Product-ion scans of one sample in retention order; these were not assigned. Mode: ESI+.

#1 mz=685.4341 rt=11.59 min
147.0640 1174 / 150.1006 1350 / 151.0819 1233 / 194.1266 1448 / 221.0794 1625
223.0819 1174 / 226.0877 1428 / 254.2506 1467 / 280.2563 1194 / 327.3050 1194
341.3190 1272 / 359.0276 2739 / 367.2853 1272 / 429.0851 2583 / 432.0843 1350
547.5488 1506 / 552.4175 1566 / 643.5568 1467 / 664.4647 1545 / 682.5859 1292
683.5605 1937 / 685.4300 10000

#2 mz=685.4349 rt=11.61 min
110.8730 931 / 147.0637 2369 / 152.0509 875 / 160.1115 889 / 221.0836 903
242.2991 1213 / 249.1385 875 / 299.0674 2073 / 300.0595 945 / 341.0141 903
355.0688 1171 / 359.0352 1171 / 361.0248 945 / 397.3510 917 / 432.2036 945
484.4281 1044 / 496.2553 1100 / 553.3314 1115 / 617.5200 945 / 626.4906 889
665.4611 1255 / 685.4351 10000

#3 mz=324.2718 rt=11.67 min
84.0424 810 / 92.0650 617 / 99.0136 1620 / 109.0720 665 / 111.0616 737
112.0217 1331 / 123.0763 750 / 123.1138 1511 / 124.0850 689 / 150.0258 822
162.1049 834 / 168.0916 847 / 190.0368 798 / 195.0874 701 / 206.1058 689
210.1348 617 / 214.2494 847 / 227.1261 859 / 240.1783 762 / 277.2463 677
279.0995 714 / 324.2717 10000

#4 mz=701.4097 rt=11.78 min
85.0605 1039 / 85.1009 1691 / 119.0867 1344 / 127.1473 1304 / 151.1504 1323
154.8112 1018 / 184.0709 3054 / 185.0904 1080 / 208.0567 1181 / 241.0632 1141
281.2924 1120 / 283.2628 1059 / 364.2517 1222 / 390.3571 1080 / 523.5488 1202
537.4763 1039 / 604.5510 1323 / 606.5957 1202 / 641.6171 1426 / 686.4233 1141
699.3444 1100 / 701.4109 10000

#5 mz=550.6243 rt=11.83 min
82.0605 977 / 85.1026 1221 / 117.9872 1515 / 124.1148 912 / 145.1070 1302
149.0922 1075 / 177.1189 1221 / 213.2350 1075 / 250.2473 977 / 270.2802 1091
281.1154 912 / 282.3137 1010 / 298.3267 1075 / 350.3235 912 / 397.3748 977
509.4716 1172 / 514.3243 1433 / 532.5284 1058 / 534.5598 1254 / 535.5452 880
547.3876 1058 / 550.6264 10000

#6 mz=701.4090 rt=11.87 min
109.0992 1080 / 184.0740 7070 / 205.1085 1100 / 239.1539 1238 / 307.2812 1218
323.2116 1120 / 333.3135 1179 / 337.2722 1159 / 397.2767 1257 / 446.2859 1218
495.2695 1120 / 496.2698 1356 / 551.3262 1650 / 551.3577 2495 / 562.5396 1335
585.6023 1140 / 605.5490 2299 / 657.9796 1140 / 663.4476 1886 / 685.5521 1140
686.4283 1866 / 701.4103 10000

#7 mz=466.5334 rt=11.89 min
88.0750 552 / 105.0734 535 / 121.1004 603 / 166.0948 527 / 172.1123 493
179.1430 518 / 209.1473 510 / 211.2049 535 / 213.1623 544 / 214.2520 1045
226.2459 561 / 240.2713 442 / 242.2870 696 / 243.2777 459 / 254.2777 450
270.3094 586 / 284.2983 535 / 373.3555 450 / 450.4979 841 / 464.3314 476
464.4220 586 / 466.5322 10000

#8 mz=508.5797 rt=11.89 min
82.9904 751 / 100.1166 666 / 107.0941 856 / 150.1011 656 / 164.8367 656
188.1368 602 / 228.2356 581 / 236.2356 645 / 241.2203 666 / 252.2669 761
254.2796 909 / 256.3036 624 / 264.2675 1089 / 270.3105 952 / 282.3156 877
308.3405 656 / 371.2154 687 / 382.3585 613 / 492.5486 1099 / 492.5847 602
506.4831 708 / 508.5802 10000

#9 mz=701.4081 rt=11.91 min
119.0845 956 / 123.1137 806 / 139.1098 1107 / 152.0534 1057 / 159.0692 1443
184.0722 5220 / 184.0964 889 / 253.2753 1225 / 282.2765 1174 / 436.1057 973
439.1913 856 / 495.2644 1057 / 561.5366 1661 / 566.9579 1057 / 605.5592 1074
607.3840 923 / 607.4474 839 / 655.5787 889 / 663.4509 856 / 685.4224 872
687.4895 889 / 701.4083 10000

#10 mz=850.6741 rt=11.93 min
79.0084 1250 / 182.1676 1338 / 183.0897 1162 / 184.0768 1285 / 184.1288 1074
185.1092 951 / 186.0543 968 / 187.0976 1497 / 188.0677 1091 / 188.1214 1091
188.1479 916 / 189.0870 1074 / 189.1106 898 / 190.1031 1655 / 192.0947 880
280.7024 1074 / 331.1389 933 / 516.4636 1215 / 589.4894 1321 / 607.3887 1285
678.4439 1109 / 850.6742 10000

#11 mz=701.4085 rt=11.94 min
95.0839 1019 / 149.1312 1434 / 184.0740 4116 / 185.0796 1227 / 275.1881 1351
280.2665 1102 / 314.2611 1019 / 332.1926 1393 / 363.3380 1019 / 364.2517 956
399.2795 1081 / 421.2816 1393 / 478.3141 977 / 495.2672 1434 / 496.1539 1143
551.3192 1393 / 563.5272 2725 / 603.5446 1310 / 606.5566 1393 / 643.5370 1538
660.4045 1206 / 701.4086 10000

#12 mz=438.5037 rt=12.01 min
83.0883 1396 / 107.0840 1193 / 119.0541 1176 / 187.2220 784 / 210.2154 1158
214.2489 801 / 240.1782 784 / 241.0909 715 / 245.1979 630 / 275.1056 648
282.2699 886 / 356.2193 818 / 370.2628 1295 / 371.2579 852 / 377.2338 869
382.2151 971 / 395.2895 1107 / 404.3157 920 / 410.4381 665 / 435.3920 801
436.3930 1005 / 438.5015 10000

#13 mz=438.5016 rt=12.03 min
91.0530 1100 / 99.0811 1572 / 105.0673 1041 / 114.0668 1199 / 187.2219 727
217.1805 766 / 225.0963 806 / 231.1187 982 / 241.2297 904 / 242.1754 963
244.1188 746 / 246.0888 963 / 281.1954 766 / 351.2505 864 / 352.6863 904
353.1867 943 / 363.1709 982 / 390.3410 864 / 397.4303 1041 / 419.3943 1041
423.3687 825 / 438.5024 10000

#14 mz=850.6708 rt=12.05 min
171.0787 858 / 183.1563 1029 / 184.0694 1956 / 184.1034 1613 / 184.1245 1166
185.0659 892 / 185.2093 909 / 186.0891 1287 / 188.1138 1801 / 189.1170 2847
190.0956 1664 / 191.0822 927 / 191.1187 978 / 191.1383 1098 / 300.0824 1166
355.0657 995 / 373.1068 944 / 653.5597 909 / 663.4709 858 / 685.6546 1098
834.4833 1080 / 850.6724 10000

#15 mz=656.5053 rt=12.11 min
91.0512 912 / 159.1146 865 / 161.0608 1530 / 179.0710 1777 / 184.0695 897
196.1161 834 / 207.0657 2040 / 219.1155 1113 / 225.0744 10000 / 226.0818 1993
227.0767 850 / 243.0854 1237 / 264.1217 850 / 265.2587 865 / 286.3087 958
313.3245 958 / 352.3023 943 / 355.2020 881 / 536.6057 1205 / 544.3602 1082
549.3386 958 / 620.5151 1020

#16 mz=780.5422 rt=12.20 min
86.0942 2534 / 117.0666 1622 / 118.0835 1956 / 122.0664 2888 / 146.9838 3911
184.0730 10000 / 496.2713 2600 / 551.3269 3044 / 552.3276 1466 / 598.4998 3311
599.5001 1466 / 607.3943 6846 / 608.3939 2378 / 609.3989 1489 / 647.3563 1555
663.4521 4644 / 664.4609 2910 / 665.4559 1511 / 721.4746 3955 / 722.4871 1644
724.4872 1644 / 780.5524 6045

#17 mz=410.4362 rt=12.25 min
95.0867 3509 / 101.0698 3177 / 107.0861 2561 / 109.1032 2466 / 116.0499 2846
124.0818 2561 / 157.1026 3082 / 158.0983 2561 / 158.1558 2797 / 173.1286 2512
175.1484 2512 / 179.1035 2323 / 179.1753 2512 / 181.2113 3414 / 183.1941 3082
186.1819 2512 / 225.0937 2656 / 273.2461 2466 / 303.2383 3414 / 368.3926 2512
392.3155 2846 / 410.4315 10000

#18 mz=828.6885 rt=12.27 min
152.1170 1282 / 165.1125 1748 / 166.0971 1417 / 184.0744 4583 / 247.2371 1903
252.2674 1437 / 264.2675 10000 / 265.2709 2544 / 282.2811 2427 / 283.2991 1398
295.1201 1534 / 307.0833 2291 / 325.0952 1515 / 381.1535 2563 / 618.6124 3379
630.6171 7515 / 631.6234 4387 / 632.6393 1437 / 648.6317 7085 / 649.6295 3728
650.6378 1321 / 810.6727 3223

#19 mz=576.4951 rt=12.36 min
83.0866 1173 / 94.0594 1173 / 121.1040 1461 / 148.0821 1214 / 178.1153 1461
179.1832 1357 / 195.1015 1132 / 269.1772 1501 / 271.2030 1152 / 283.2697 1152
284.2810 1296 / 294.1757 1132 / 317.2850 1152 / 321.2310 1338 / 376.3584 1605
405.3882 1235 / 466.3093 1152 / 536.5676 4238 / 537.5883 1132 / 573.4415 1501
574.4409 1235 / 576.4933 10000

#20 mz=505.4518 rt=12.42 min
86.0590 6441 / 97.0635 5768 / 105.0695 5862 / 123.1167 5384 / 139.1099 5673
154.0924 7881 / 187.1569 5962 / 207.1746 5862 / 215.7710 5478 / 229.1258 6824
249.2330 5862 / 256.3024 10000 / 280.2100 5287 / 282.2835 6346 / 391.2846 5384
457.2874 6824 / 457.4829 7114 / 464.3837 5578 / 465.3309 5478 / 502.4435 5384
502.4970 5962 / 503.4708 6824

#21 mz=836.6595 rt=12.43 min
133.0831 883 / 135.0995 1078 / 175.0931 714 / 179.0980 766 / 184.0741 10000
185.0729 1104 / 279.0862 909 / 283.2560 753 / 297.0907 728 / 378.7488 714
450.3592 805 / 609.9930 753 / 660.6376 1182 / 679.5681 688 / 700.4327 701
771.4040 728 / 778.6041 675 / 816.5731 701 / 832.5901 662 / 833.5920 1416
834.5353 857 / 836.6562 6597

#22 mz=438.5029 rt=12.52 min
110.1062 982 / 111.1160 816 / 114.1284 955 / 119.0888 816 / 130.1572 2034
132.0988 775 / 151.0770 858 / 155.1105 872 / 155.1427 789 / 185.1633 760
186.2170 996 / 209.0957 996 / 219.0388 706 / 237.1165 844 / 261.1205 719
273.0158 858 / 285.1895 899 / 349.0597 747 / 389.3285 760 / 436.3983 872
436.4876 816 / 438.5005 10000

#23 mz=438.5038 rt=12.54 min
101.0699 649 / 111.0764 950 / 120.0803 753 / 121.0932 684 / 124.0851 1031
134.1058 776 / 149.1314 660 / 151.1482 788 / 159.0572 788 / 167.0445 695
167.1473 637 / 204.0934 649 / 252.2740 637 / 254.1877 788 / 282.7449 672
312.3369 637 / 313.1842 742 / 321.2882 753 / 336.2560 800 / 365.3761 765
381.3342 881 / 438.5036 10000

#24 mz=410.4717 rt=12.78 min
101.0738 646 / 105.0634 565 / 109.0970 666 / 123.1205 575 / 130.1551 525
158.1547 696 / 165.0873 555 / 179.1780 626 / 181.1631 1100 / 205.1254 595
205.1567 656 / 215.2138 555 / 219.2098 565 / 232.1356 545 / 241.0881 545
258.8932 686 / 264.2750 686 / 265.2130 686 / 271.1636 616 / 323.1935 575
347.2095 545 / 410.4719 10000

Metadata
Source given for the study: Homo sapiens
Mass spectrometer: maXis
Sample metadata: material: fermented food; food sample: FF6
Dataset: CF Sputum vs. Food
